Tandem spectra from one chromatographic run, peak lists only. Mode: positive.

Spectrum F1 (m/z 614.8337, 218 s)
614.8322	100
613.2717	3
612.3489	12
612.1141	3
611.3392	12
611.2443	4
606.3170	4
605.8369	6
571.3897	8
549.7968	6
549.2885	9
493.2859	4
493.2451	5
492.7726	9
458.3120	17
401.2962	6
345.1856	8
345.1464	4
344.1453	10
335.1767	4
315.1331	5
310.1985	5
246.0801	5
245.1941	12
245.0809	35
244.0941	15
217.0868	20
215.1416	4
209.0972	4
201.1343	4
199.0665	5
187.0745	4
159.0764	4
132.1004	4
129.1047	7
86.0964	11

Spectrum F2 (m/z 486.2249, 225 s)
486.2227	44
484.3067	21
475.7424	5
447.2879	5
431.2318	6
430.2215	8
350.1500	22
349.1397	100
346.1521	6
345.1468	30
327.0371	7
311.2166	5
304.1222	6
289.1244	5
276.1125	5
271.1032	5
267.1173	5
266.0673	5
257.1272	5
237.1322	5
230.1232	5
223.1682	4
201.1249	8
195.0877	10
182.0806	6
178.0618	5
168.0670	19
167.0986	11
166.0914	6
156.0756	5
138.0938	17
130.0682	5
125.0900	5
122.0686	5
110.0722	11
86.0960	20

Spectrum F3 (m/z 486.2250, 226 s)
486.2196	61
484.3033	56
484.2166	8
430.2258	14
394.1701	10
350.1491	22
349.1428	100
348.1763	9
346.1472	8
345.1472	42
309.1834	12
308.1797	8
306.6859	8
303.1637	12
300.1239	8
275.1366	8
272.0913	10
271.1027	8
248.1037	9
226.1250	8
209.1047	11
198.0862	8
196.1014	9
192.1066	10
182.0795	18
168.0673	25
167.1001	8
156.0865	8
155.0830	13
150.0955	9
150.0574	9
140.0665	9
138.0914	25
124.0750	8
110.0684	10
86.0970	19

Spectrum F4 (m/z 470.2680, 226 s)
470.2656	100
468.6678	4
468.2529	27
467.2146	4
438.2288	3
357.1853	3
346.1880	7
345.1829	60
344.1776	23
343.1653	5
341.1590	4
338.8549	3
313.2173	3
312.1588	4
303.1738	4
286.1682	10
285.1638	15
272.1528	5
271.1397	6
270.1320	3
246.1453	3
212.1302	9
211.1259	4
209.1164	3
199.0835	3
181.0771	3
180.1052	7
178.0630	5
166.0905	8
152.0715	6
150.0913	3
148.0861	3
129.1031	3
87.1015	5
86.0976	12
83.0605	6

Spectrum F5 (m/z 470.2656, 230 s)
470.2647	100
468.3082	11
468.2528	12
468.1981	5
467.2483	8
437.1820	6
422.2435	6
401.2143	5
385.2427	8
379.2893	5
346.1844	8
345.1818	96
344.1727	10
343.1646	5
326.1206	5
285.1620	20
271.2003	5
246.2286	6
245.1014	6
234.0337	5
212.1293	6
209.1347	7
196.9816	6
185.0775	6
183.1143	5
181.1307	5
180.1034	11
178.0898	7
168.0964	5
167.0988	5
150.0997	6
129.1041	6
124.0780	10
87.1012	5
86.0959	13
84.0785	5

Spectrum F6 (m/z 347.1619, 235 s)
345.2637	11
345.1616	16
340.7398	11
336.2377	10
316.1826	11
307.2643	14
302.1274	16
301.1227	69
295.1960	9
294.1944	10
291.1609	11
283.1114	17
273.1261	16
260.1594	12
257.1068	12
255.1143	100
251.1815	11
240.0973	27
238.1109	10
234.0402	9
231.1165	35
230.1205	19
216.1194	11
213.1034	14
212.1014	17
210.0941	12
203.1137	10
202.1237	42
200.0886	13
187.0803	16
175.0095	10
173.1276	12
149.1001	10
145.0515	9
135.0858	11
96.0801	9

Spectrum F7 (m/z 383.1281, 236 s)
381.2314	5
381.1992	5
380.8528	4
373.1231	7
372.6703	5
363.2224	9
361.2606	7
359.2171	5
328.1544	9
318.1473	5
315.1959	5
315.1272	5
311.1984	8
302.1622	11
301.1562	100
294.1127	4
284.1948	5
282.1955	5
281.1732	6
273.1648	9
259.1727	5
240.2679	5
240.1480	5
231.1546	5
224.1289	5
223.1308	5
214.1078	5
207.1223	5
197.1111	5
182.1332	4
160.0747	4
153.1227	4
151.0814	5
145.0052	6
124.0748	5
115.0545	6

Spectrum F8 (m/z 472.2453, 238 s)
472.2422	54
470.2749	5
469.2342	4
461.2302	4
456.2713	5
451.1730	4
450.1470	5
425.2307	5
390.2133	4
348.1652	4
347.1622	31
345.1831	6
342.2360	4
303.1717	34
301.1536	5
293.1513	4
268.1494	4
246.1950	5
246.1347	3
228.1257	3
207.1375	3
197.0756	3
195.1122	4
192.1256	3
187.0776	3
183.0747	3
181.1059	12
180.1040	100
168.0688	9
166.0887	6
162.1144	4
162.0874	6
140.0826	4
134.0983	3
122.0729	5
86.0962	8

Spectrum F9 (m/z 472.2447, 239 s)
472.2437	53
470.2719	8
469.7356	5
465.7000	6
464.7711	5
462.7156	7
461.1412	5
454.2815	6
453.2001	6
433.1581	7
424.2103	5
408.7376	6
391.1886	5
381.4322	5
380.6808	6
364.2030	5
359.1660	6
347.1649	37
339.1602	6
303.1703	35
296.1065	6
246.1914	6
229.1531	5
215.1508	5
199.1836	7
199.1515	5
181.1075	18
180.1035	100
178.0911	7
177.1016	6
166.0946	5
159.1148	8
159.0768	7
149.1343	10
131.0708	5
126.0264	6

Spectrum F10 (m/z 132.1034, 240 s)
132.1039	100
120.0272	2
109.0632	3
91.0538	3
86.0963	78
86.0328	5
85.9645	2

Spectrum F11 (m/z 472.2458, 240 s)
472.2482	68
470.3187	7
469.2495	8
455.1760	8
439.2264	8
433.3290	7
430.2291	8
427.2067	7
424.1947	12
422.2367	7
393.6976	9
392.1183	8
347.1643	28
346.1778	7
342.2560	7
333.8491	8
324.1459	7
321.1217	7
307.1469	7
304.1649	7
303.1735	40
301.1678	9
296.2397	7
277.1924	8
195.1098	9
195.0885	7
190.0854	7
181.1032	10
180.1042	100
168.0673	14
161.1151	7
144.0842	7
134.1042	7
133.1058	8
124.0762	13
91.0550	6

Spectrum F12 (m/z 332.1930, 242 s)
324.1434	19
316.1623	16
315.1633	100
313.1890	14
305.2380	16
299.2057	19
292.0770	19
285.1833	32
271.1457	18
268.1733	26
268.0519	14
267.1744	89
257.1900	13
249.1657	26
219.1382	44
215.0802	14
212.1511	21
211.1093	32
206.0875	17
185.1432	17
175.1154	14
173.1312	30
171.1233	20
169.0980	20
163.0457	16
161.1247	19
153.0701	13
149.1347	20
136.0829	14
135.0731	17
131.0870	22
130.9994	16
130.0635	15
125.1140	14
124.0753	24
81.0699	25

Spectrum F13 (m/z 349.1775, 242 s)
347.2613	8
347.2290	19
347.1885	18
330.2137	11
330.1709	10
329.2131	26
329.1790	14
313.2168	13
311.1891	9
304.1424	15
303.1771	19
303.1342	100
296.2144	8
293.6845	10
285.1303	23
283.2119	9
271.2103	9
258.1317	16
257.1317	95
255.1122	9
251.1488	10
247.1315	9
242.0971	10
235.1380	11
229.1405	34
212.1155	11
206.0905	13
200.0987	11
167.0698	13
159.1084	8
151.0793	9
147.1195	12
144.0877	8
112.0733	8
97.0648	8
96.0908	13

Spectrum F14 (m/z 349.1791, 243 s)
347.2277	49
339.6773	11
329.2667	10
329.2095	26
314.2399	13
312.7277	11
305.2138	10
304.1418	13
303.1366	100
302.1196	25
301.1248	36
297.6740	17
285.1216	11
283.1111	43
283.0436	11
259.1333	14
257.1275	83
255.1049	15
254.2063	12
247.1530	11
243.1396	17
235.1786	11
229.1405	17
213.1029	17
213.0810	11
211.0882	17
198.1073	11
197.0724	10
195.1012	10
185.1015	11
184.0997	10
180.1086	10
173.0828	12
147.1181	18
144.0799	11
123.1070	12

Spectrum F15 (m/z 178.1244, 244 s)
178.1258	100
176.0546	12
167.0314	12
154.1140	8
149.0139	12
133.0628	10
131.0005	11
125.0169	8
122.9893	17
120.0536	13
119.0493	19

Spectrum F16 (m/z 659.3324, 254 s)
659.3328	100
657.3999	8
657.3232	39
643.3461	15
641.3231	32
641.2661	9
640.3539	12
640.3035	15
639.3073	11
623.3039	9
535.2242	9
534.2544	19
519.2579	12
518.2556	11
516.2408	13
456.2195	17
435.2170	8
433.2065	13
430.1831	12
429.1779	8
419.0522	8
413.1923	9
359.1762	10
353.2527	10
315.1364	19
303.1778	14
301.1545	12
283.1506	8
282.1075	11
280.0792	23
236.0922	10
206.0823	10
201.1295	8
180.1012	12
165.1426	9
124.0770	9

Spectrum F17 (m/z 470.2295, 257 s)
470.2260	50
468.2434	5
467.7399	4
455.2699	4
453.3149	4
453.1803	4
450.1437	4
433.1949	4
422.4917	5
415.3228	10
412.2079	5
403.3181	4
346.1558	30
345.1468	100
318.1505	4
317.1514	8
301.1582	7
300.1423	4
285.1913	4
285.1390	4
263.1398	4
255.1346	4
254.2131	4
227.1215	6
213.1040	8
199.1253	6
187.1156	4
181.1032	6
180.1044	4
173.1348	4
166.0855	4
166.0471	4
154.9423	4
139.0635	4
137.0620	4
95.0877	4

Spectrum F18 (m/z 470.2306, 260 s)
470.2310	58
468.2715	2
468.2208	4
467.1693	2
453.2266	2
428.1491	2
422.1605	2
409.1890	2
377.8499	2
369.2361	3
346.1501	17
345.1479	100
327.1318	3
317.1494	2
315.1762	2
313.1155	2
299.1485	5
291.1791	2
285.1246	4
273.1225	2
272.1526	2
266.1172	6
258.2656	2
224.1102	2
213.1414	2
213.1032	2
207.0829	2
199.1232	3
193.0936	2
182.0881	2
180.1075	5
148.1183	2
147.1166	2
129.0617	2
123.1175	2
99.0762	2

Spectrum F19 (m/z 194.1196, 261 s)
194.1201	100
185.1088	6
175.0818	6
169.9769	9
163.0427	7
148.9937	8
148.1085	12
147.1160	8
135.0448	10
121.0853	6
100.9713	9

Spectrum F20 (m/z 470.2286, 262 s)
470.2288	87
468.3234	6
468.2442	3
467.1812	3
458.7948	4
455.2254	4
450.2094	4
434.3444	3
433.3544	3
429.2651	7
423.6659	3
423.1631	3
422.6863	3
417.1632	3
413.3030	5
408.3004	3
407.2009	3
404.7330	3
397.2962	4
354.7370	3
347.1512	3
346.1486	22
345.1467	100
338.4077	3
301.1575	4
285.1783	3
285.1284	4
257.1342	4
218.0945	3
202.0924	4
188.1163	5
180.1080	3
171.0670	3
162.0578	3
120.0804	4
86.0926	3

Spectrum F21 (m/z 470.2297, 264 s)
470.2310	40
468.2825	10
452.3393	5
433.3379	6
430.2964	5
430.2554	4
415.3248	5
414.3205	5
413.2290	4
412.2265	5
406.2011	5
390.2400	5
361.1917	5
347.1629	8
346.1431	12
345.1466	100
340.1376	5
303.1711	5
302.1420	7
287.1433	17
285.1273	6
284.0853	4
279.1684	5
269.1315	8
268.0632	5
252.1740	5
238.1284	5
224.1108	6
213.0165	5
159.1193	6
147.1186	5
139.0541	5
136.0406	5
129.1017	4
109.1008	4
108.9694	5

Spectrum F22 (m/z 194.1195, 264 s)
194.1200	100
192.1338	14
172.9832	11
164.9837	5
148.9940	7
146.0894	14
136.0010	10
135.0443	26
90.0623	8
89.0589	8

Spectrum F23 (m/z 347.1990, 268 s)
347.1982	100
345.2824	4
345.2416	8
333.1548	3
332.1709	3
327.2365	8
323.6877	3
307.1485	3
303.1707	4
302.1630	14
301.1586	15
284.1455	3
283.1403	4
274.1708	4
273.1612	4
259.1656	4
258.1735	4
257.1672	30
247.1419	3
246.1451	3
245.1293	12
244.1542	3
243.1513	8
241.1386	5
231.1159	3
227.1190	6
217.1326	4
202.1257	3
200.1077	3
184.1017	3
164.0969	3
162.0940	3
159.8781	3
147.1162	3
123.1215	4
81.0684	5

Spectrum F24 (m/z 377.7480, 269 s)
377.7520	100
371.2097	9
364.1581	6
363.4370	9
359.1880	16
358.3017	7
357.1453	8
345.1693	7
343.2575	6
338.6825	8
336.0919	7
328.2017	8
327.7037	9
326.2253	9
325.2242	10
316.1123	7
314.1637	7
308.1184	7
307.6795	6
306.1139	7
296.6746	7
273.1394	7
271.2154	7
271.1459	6
254.1981	7
251.1811	11
249.1951	8
221.0386	7
206.9489	7
202.1043	12
193.1404	7
193.0989	6
162.0819	7
155.1463	7
146.0607	7
129.0971	11

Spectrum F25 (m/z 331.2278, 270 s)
331.2310	100
329.1789	8
319.8503	9
319.1603	9
315.1748	12
314.2238	21
313.2163	22
312.2986	21
293.1953	11
292.1178	8
289.1412	12
288.1519	8
287.9552	9
287.1166	18
279.2343	14
273.1315	11
267.2097	17
255.2148	10
251.1785	23
249.1544	11
239.1820	11
215.1431	16
213.1252	13
175.1583	9
173.0982	9
168.1561	9
166.0771	9
161.1345	23
158.0877	14
152.0858	11
147.1158	8
145.1060	8
143.0868	17
126.0908	10
95.0850	9
81.0699	14

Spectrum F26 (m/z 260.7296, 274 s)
251.7313	15
244.2232	9
243.2214	50
242.7221	100
234.2103	9
223.0490	12
215.1838	7
213.1708	9
199.1695	8
197.0177	11
191.0888	7
188.1202	9
186.1511	8
185.1814	7
185.1346	7
173.1511	10
169.1569	9
166.1446	8
161.1355	8
157.9737	7
151.0217	12
146.1268	16
140.1094	7
131.0132	7
130.9980	9
124.0790	7
119.0866	9
109.0986	14
95.0874	8
81.0698	12

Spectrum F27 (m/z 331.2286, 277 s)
331.2317	100
329.2360	16
329.2127	12
329.1491	10
314.2199	17
313.2209	26
285.2238	8
273.1292	18
272.2167	10
267.1759	12
266.2681	12
265.2530	10
258.1373	11
241.0969	16
240.0639	14
239.2490	11
236.1325	10
231.1435	19
230.0514	9
229.0751	9
225.1297	10
209.1753	9
208.1792	8
208.0765	8
199.1290	8
195.1046	11
185.0903	10
184.1144	10
177.0987	10
161.1316	19
159.1197	9
152.1137	8
147.1153	13
145.0708	9
141.1269	8
135.1161	26

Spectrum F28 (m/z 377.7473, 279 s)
377.7501	100
375.2616	9
375.2167	7
371.2170	7
359.2714	16
358.2541	10
357.2413	9
349.2615	7
345.2545	8
345.2219	8
324.2075	8
321.8731	6
320.1044	7
314.1676	10
291.1269	7
273.1791	6
231.1163	8
223.1658	6
213.1640	7
206.1256	8
202.1076	17
201.1301	7
194.0495	11
193.1413	46
193.1107	12
189.0692	7
187.1065	9
184.1331	9
182.0478	7
179.1492	7
153.1304	6
151.1091	6
123.1194	17
110.0739	8
102.0921	17
85.0660	8

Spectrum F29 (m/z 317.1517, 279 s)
315.1369	100
299.2029	11
299.1404	45
297.1272	29
296.1619	9
296.1090	9
289.1205	8
287.1515	11
271.1556	8
270.1286	9
269.1305	12
260.1315	12
259.0706	11
257.1352	22
255.2094	9
255.1161	35
242.1053	9
240.0908	36
238.0945	8
229.1353	34
227.1212	31
227.0798	15
216.1285	12
212.0949	11
211.1172	10
211.0872	12
209.1286	8
201.1058	13
182.9325	11
168.0879	10
162.0614	13
160.0755	8
152.0754	17
134.1028	8
112.9940	9
81.0697	10

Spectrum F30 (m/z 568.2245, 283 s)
568.2321	2
563.2123	3
547.2162	5
546.2127	23
545.2103	100
544.2003	2
543.2067	3
529.1952	4
528.1968	15
528.1417	2
527.2003	52
509.1905	8
491.1780	3
466.2592	2
465.2545	8
448.2533	7
447.2445	28
445.2341	3
431.2394	3
430.2366	12
429.2319	18
413.2316	2
412.2279	9
411.2224	36
409.2070	3
394.2102	4
393.2136	18
375.1807	2
373.2739	2
355.2648	4
303.1328	2
301.1573	2
255.2198	2
217.1226	2
180.1109	2
126.0931	2

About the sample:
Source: Mus musculus
MS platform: maXis
Preparation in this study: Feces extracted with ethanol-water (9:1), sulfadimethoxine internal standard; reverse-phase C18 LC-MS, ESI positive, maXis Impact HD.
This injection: treatment: high-fat diet; material: feces; genotype: Cd8a knockout; antibiotics: none; extract: ethanol-water (9:1); strain: C57Bl/6; time: 11 months; health: NASH, HCC, CD8KO; method: reverse phase C18, ESI positive, maXis Impact HD
Study: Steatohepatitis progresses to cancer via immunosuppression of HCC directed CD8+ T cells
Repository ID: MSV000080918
